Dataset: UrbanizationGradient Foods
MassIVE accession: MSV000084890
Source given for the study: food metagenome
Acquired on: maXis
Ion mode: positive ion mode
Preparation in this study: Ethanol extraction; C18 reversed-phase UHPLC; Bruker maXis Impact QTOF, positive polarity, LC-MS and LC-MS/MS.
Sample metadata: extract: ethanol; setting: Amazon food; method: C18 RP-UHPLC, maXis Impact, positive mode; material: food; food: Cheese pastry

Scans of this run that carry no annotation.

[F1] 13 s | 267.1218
mz <- c(73.0314, 85.0276, 86.0970, 97.0311, 99.0423, 104.1075, 105.1105, 109.0315, 127.0411, 171.0623)
intensity <- c(44, 59, 36, 36, 52, 1000, 100, 50, 82, 41)

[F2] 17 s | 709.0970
mz <- c(88.0761, 203.0536, 365.1050, 366.1093, 477.9902, 540.0029, 622.0288, 623.0314, 624.0361)
intensity <- c(176, 14, 111, 21, 12, 30, 1000, 145, 20)

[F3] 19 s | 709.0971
mz <- c(88.0762, 89.0792, 203.0525, 231.0889, 329.0898, 365.1060, 366.1152, 477.9832, 540.0060, 622.0281, 623.0316, 624.0350)
intensity <- c(209, 11, 13, 13, 29, 59, 13, 19, 18, 1000, 167, 28)

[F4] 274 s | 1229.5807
mz <- c(279.1326, 326.1727, 491.2521, 492.2490, 493.2420, 523.2537, 735.3721, 736.3741, 983.4836, 984.4918, 1013.4969, 1014.4928, 1211.5615, 1212.5778)
intensity <- c(175, 272, 1000, 360, 361, 226, 574, 394, 338, 204, 670, 248, 210, 227)

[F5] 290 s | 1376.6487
mz <- c(426.2034, 491.2498, 492.2547, 570.2938, 670.3238, 671.3311, 735.3720, 736.3732, 737.3749, 806.4097, 1160.5649, 1161.5707, 1358.6348, 1376.6573)
intensity <- c(171, 562, 141, 159, 190, 141, 1000, 384, 157, 218, 334, 246, 184, 163)

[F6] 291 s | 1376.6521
mz <- c(326.1686, 426.2014, 491.2524, 492.2543, 570.2951, 670.3260, 735.3756, 736.3762, 806.4045, 1160.5626, 1161.5695, 1358.6429, 1359.6434, 1376.6473)
intensity <- c(177, 198, 678, 171, 138, 243, 1000, 558, 264, 318, 283, 172, 193, 159)

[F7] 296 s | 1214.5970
mz <- c(227.1054, 326.1718, 327.1705, 426.2032, 491.2515, 492.2512, 570.2936, 670.3197, 735.3719, 736.3760, 806.4094, 1160.5623, 1161.5758, 1196.5861)
intensity <- c(131, 186, 127, 222, 473, 143, 143, 201, 1000, 464, 240, 225, 159, 173)

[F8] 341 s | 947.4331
mz <- c(213.0724, 217.1328, 227.1023, 245.1297, 265.1574, 310.1226, 326.1710, 471.2228, 491.2494, 492.2563, 493.2566, 570.2949, 735.3758, 736.3691)
intensity <- c(155, 107, 542, 273, 97, 111, 550, 244, 1000, 271, 114, 195, 290, 125)

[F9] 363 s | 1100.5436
mz <- c(227.1028, 267.1494, 295.1450, 316.1659, 326.1720, 366.1821, 491.2506, 492.2523, 570.2912, 610.3030, 735.3695, 736.3740, 806.4088, 807.4109)
intensity <- c(276, 554, 399, 196, 340, 655, 741, 236, 258, 291, 1000, 466, 381, 185)

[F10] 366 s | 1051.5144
mz <- c(217.1324, 227.1035, 298.1756, 326.1702, 327.1736, 414.2019, 471.2276, 473.2298, 491.2516, 492.2557, 561.2676, 570.2918, 735.3701, 736.3737)
intensity <- c(156, 476, 102, 526, 87, 312, 284, 90, 1000, 363, 122, 132, 547, 324)

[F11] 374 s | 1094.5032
mz <- c(217.1343, 227.1024, 245.1301, 289.1004, 326.1705, 360.1403, 457.1906, 471.2247, 473.2398, 491.2504, 492.2562, 570.2927, 735.3738, 736.3729)
intensity <- c(253, 444, 135, 119, 256, 126, 145, 194, 133, 1000, 217, 229, 605, 121)

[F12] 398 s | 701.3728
mz <- c(123.0418, 124.0827, 153.0529, 179.0695, 181.0858, 184.0734, 185.0763, 197.0798, 253.1051, 267.1243, 283.1175, 357.1532, 385.1823, 701.3708)
intensity <- c(109, 45, 52, 60, 62, 1000, 73, 60, 52, 42, 49, 48, 50, 731)

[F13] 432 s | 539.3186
mz <- c(123.0416, 485.2653, 537.3405, 539.3206)
intensity <- c(18, 10, 1000, 383)

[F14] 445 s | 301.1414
mz <- c(105.0706, 111.0414, 121.0651, 122.0074, 123.0821, 125.0957, 133.1010, 137.0940, 139.0068, 165.9789, 166.9850, 167.9769, 168.9790, 301.1371)
intensity <- c(50, 51, 54, 42, 50, 40, 45, 51, 52, 1000, 162, 63, 46, 55)

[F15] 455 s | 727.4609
mz <- c(89.0608, 123.0434, 137.0564, 181.0857, 184.0724, 193.0851, 197.0777, 209.0797, 237.1116, 357.1575, 383.1655, 385.1794, 666.4839, 727.4602)
intensity <- c(18, 21, 12, 15, 17, 17, 21, 15, 14, 16, 13, 12, 12, 1000)

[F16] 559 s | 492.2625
mz <- c(95.0856, 97.0650, 123.0429, 123.0808, 137.0592, 137.0952, 153.0908, 167.9947, 168.9967, 169.9899, 209.0791, 235.1340, 474.2489, 475.2541)
intensity <- c(32, 29, 57, 31, 37, 27, 25, 1000, 124, 126, 42, 32, 70, 23)

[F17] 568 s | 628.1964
mz <- c(123.0420, 137.0576, 181.0836, 195.0993, 197.0793, 209.0785, 223.0638, 267.0014, 281.0524, 285.0099, 299.0619, 323.1479, 355.0705, 356.0703)
intensity <- c(555, 414, 362, 328, 303, 383, 658, 292, 381, 281, 589, 400, 1000, 379)

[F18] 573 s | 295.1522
mz <- c(107.0848, 109.1010, 123.0432, 137.0956, 165.0882, 179.0672, 181.0856, 195.1021, 207.1001, 235.0930, 235.1330, 237.1099, 293.1323, 293.1681)
intensity <- c(209, 199, 195, 283, 201, 749, 182, 315, 442, 277, 430, 1000, 260, 273)

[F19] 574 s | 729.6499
mz <- c(123.0419, 137.0569, 181.0857, 184.0742, 185.0762, 209.0812, 237.1096, 339.2921, 354.3382, 355.3401, 376.3200, 377.3226, 378.3265, 591.5383)
intensity <- c(21, 17, 14, 452, 18, 20, 21, 32, 161, 38, 1000, 238, 30, 23)

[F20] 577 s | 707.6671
mz <- c(88.0759, 123.0430, 124.9997, 184.0739, 185.0760, 186.0767, 354.3375, 355.3406, 356.3445)
intensity <- c(41, 15, 17, 1000, 51, 14, 903, 207, 20)

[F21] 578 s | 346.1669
mz <- c(81.0702, 95.0860, 109.1017, 123.1173, 136.0222, 137.1327, 166.9862, 167.9942, 168.9962, 169.9904, 208.0255, 209.0291, 234.0412, 346.1665)
intensity <- c(64, 76, 182, 171, 30, 62, 45, 1000, 92, 72, 225, 30, 65, 188)

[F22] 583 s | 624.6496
mz <- c(312.3272, 313.3306, 314.3341, 477.9903, 540.0072, 558.0184, 622.0302, 623.0335)
intensity <- c(1000, 224, 27, 12, 35, 10, 294, 54)

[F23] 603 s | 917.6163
mz <- c(259.1705, 415.1758, 416.1797, 471.2383, 472.2433, 527.3016, 528.3058, 563.2264, 581.2382, 583.3632, 619.2930, 637.3014, 675.3536, 731.4145)
intensity <- c(278, 994, 250, 995, 288, 1000, 362, 231, 342, 109, 207, 214, 195, 178)

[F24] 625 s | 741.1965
mz <- c(123.0421, 149.0457, 221.0826, 262.2549, 281.0507, 299.0626, 306.2802, 307.2828, 308.2957, 309.2988, 337.2731, 339.2903, 359.0276, 433.2321)
intensity <- c(90, 115, 92, 233, 193, 164, 764, 193, 1000, 182, 105, 96, 115, 78)

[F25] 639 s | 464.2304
mz <- c(95.0861, 167.9937, 179.9948, 207.9890, 208.9928, 209.9859, 210.1035, 211.1080, 254.1554, 348.1842, 408.1937, 418.1866, 419.1905, 420.1840)
intensity <- c(30, 138, 61, 1000, 117, 114, 59, 33, 29, 31, 33, 470, 159, 58)

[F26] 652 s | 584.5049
mz <- c(95.0866, 109.1018, 123.0812, 237.1101, 304.2648, 305.2672, 306.2795, 307.2826, 311.1469, 322.2730, 324.2908, 325.2935, 329.1554, 558.0182)
intensity <- c(51, 39, 42, 48, 428, 116, 1000, 221, 41, 45, 158, 61, 43, 115)

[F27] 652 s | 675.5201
mz <- c(109.1003, 179.1428, 303.2341, 303.2676, 304.2344, 327.2556, 329.1576, 331.2639, 332.2682, 369.1871, 387.2906, 493.3492, 673.5013, 675.5187)
intensity <- c(74, 120, 321, 83, 68, 186, 109, 1000, 214, 66, 136, 71, 121, 667)

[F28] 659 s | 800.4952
mz <- c(123.0428, 167.9939, 168.9960, 169.9895, 261.2230, 279.2335, 335.2587, 337.2740, 353.2722, 615.4985, 782.4833, 783.4894, 784.4905, 800.4971)
intensity <- c(25, 1000, 141, 76, 25, 39, 25, 127, 42, 28, 225, 135, 51, 140)

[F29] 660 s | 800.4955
mz <- c(167.9942, 168.9970, 169.9893, 237.1091, 261.2228, 279.2337, 335.2536, 337.2760, 353.2697, 446.2170, 782.4834, 783.4874, 784.4897, 800.4976)
intensity <- c(1000, 92, 78, 25, 34, 41, 26, 83, 40, 26, 247, 130, 64, 133)

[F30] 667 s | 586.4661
mz <- c(97.0663, 123.0420, 127.1118, 137.0977, 271.1918, 272.1938, 299.2223, 306.2803, 329.1581, 383.3171, 411.3478, 439.3778, 440.3861, 558.0162)
intensity <- c(293, 290, 380, 261, 1000, 379, 465, 437, 305, 467, 254, 939, 342, 675)

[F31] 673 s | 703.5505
mz <- c(95.0867, 109.1010, 179.1426, 197.0794, 255.1204, 275.2026, 303.2324, 303.2662, 331.2642, 332.2679, 355.2847, 387.2896, 701.5367, 703.5497)
intensity <- c(77, 58, 145, 54, 54, 89, 132, 65, 1000, 199, 126, 58, 103, 576)

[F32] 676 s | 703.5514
mz <- c(179.1428, 275.2013, 303.2334, 303.2678, 304.2363, 331.2642, 332.2673, 333.2683, 355.2856, 356.2893, 387.2910, 475.3441, 701.5351, 703.5505)
intensity <- c(122, 44, 156, 84, 40, 1000, 216, 45, 195, 39, 96, 55, 40, 581)

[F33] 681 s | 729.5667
mz <- c(137.0571, 179.1436, 184.0717, 205.1589, 275.2387, 303.2324, 304.2347, 331.2624, 359.2575, 381.3006, 409.3331, 447.3080, 727.5424, 729.5669)
intensity <- c(65, 76, 68, 67, 68, 1000, 192, 405, 79, 94, 85, 69, 70, 589)

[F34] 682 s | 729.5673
mz <- c(123.0430, 123.0802, 179.1436, 184.0733, 205.1580, 275.2369, 303.2330, 304.2368, 305.2435, 331.2645, 359.2591, 409.3329, 447.3117, 729.5656)
intensity <- c(64, 59, 132, 83, 56, 55, 1000, 194, 57, 241, 71, 122, 56, 612)

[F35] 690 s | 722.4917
mz <- c(439.2048, 440.2059, 495.2668, 496.2708, 551.3289, 552.3334, 553.3358, 607.3916, 608.3953, 609.3998, 663.4536, 664.4569, 665.4609, 685.4371)
intensity <- c(133, 42, 825, 251, 1000, 383, 76, 934, 407, 78, 611, 302, 71, 94)

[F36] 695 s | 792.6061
mz <- c(128.1430, 130.1594, 131.1629, 132.1007, 495.2643, 495.4415, 496.2697, 523.4714, 551.3261, 552.3282, 607.3964, 608.3915, 663.4547, 664.4582)
intensity <- c(59, 1000, 121, 73, 158, 146, 64, 56, 162, 116, 297, 96, 175, 112)

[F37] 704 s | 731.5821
mz <- c(95.0868, 179.1436, 303.2327, 303.2691, 304.2365, 331.2639, 332.2670, 333.2675, 383.3142, 387.2900, 493.3573, 643.5276, 729.5649, 731.5818)
intensity <- c(48, 146, 297, 53, 81, 1000, 277, 55, 156, 72, 61, 51, 127, 670)

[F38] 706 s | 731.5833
mz <- c(179.1432, 303.2333, 303.2672, 304.2356, 331.2638, 332.2662, 383.3165, 384.3230, 387.2903, 388.2963, 475.3423, 493.3562, 729.5673, 731.5817)
intensity <- c(131, 374, 89, 82, 1000, 290, 166, 53, 94, 54, 90, 55, 115, 831)

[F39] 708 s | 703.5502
mz <- c(177.1284, 179.1444, 237.1112, 275.1997, 303.2329, 331.2634, 332.2653, 355.2903, 356.2862, 383.3128, 409.3347, 411.3470, 701.5326, 703.5496)
intensity <- c(85, 271, 116, 316, 557, 1000, 190, 178, 96, 95, 120, 108, 111, 993)

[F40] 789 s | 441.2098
mz <- c(121.0631, 123.0413, 137.0575, 179.0692, 181.0837, 193.0847, 195.1000, 197.0770, 209.0786, 223.0953, 235.1319, 237.1083, 251.1291, 295.1510)
intensity <- c(346, 1000, 311, 322, 325, 232, 300, 294, 419, 213, 266, 481, 206, 223)

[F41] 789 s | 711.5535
mz <- c(123.0427, 137.0573, 193.0831, 197.0765, 209.0799, 306.2812, 407.3173, 409.3268, 429.3001, 431.3138, 601.5197, 623.4982, 708.3822, 711.5529)
intensity <- c(76, 67, 59, 56, 44, 74, 90, 61, 63, 76, 67, 60, 44, 1000)

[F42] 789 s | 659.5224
mz <- c(123.0406, 137.0573, 181.0866, 195.0974, 197.0801, 209.0763, 211.0970, 237.1069, 355.2829, 383.3195, 409.3318, 549.4915, 657.3620, 659.5220)
intensity <- c(79, 123, 79, 80, 133, 69, 65, 64, 118, 61, 104, 101, 76, 1000)

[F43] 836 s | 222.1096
mz <- c(81.0692, 97.9662, 106.0747, 109.0104, 119.0869, 134.9522, 136.0223, 143.0870, 150.0372, 151.0374, 152.0312, 177.0477, 178.0517, 179.0458)
intensity <- c(43, 48, 35, 131, 56, 42, 302, 37, 320, 61, 45, 1000, 63, 62)
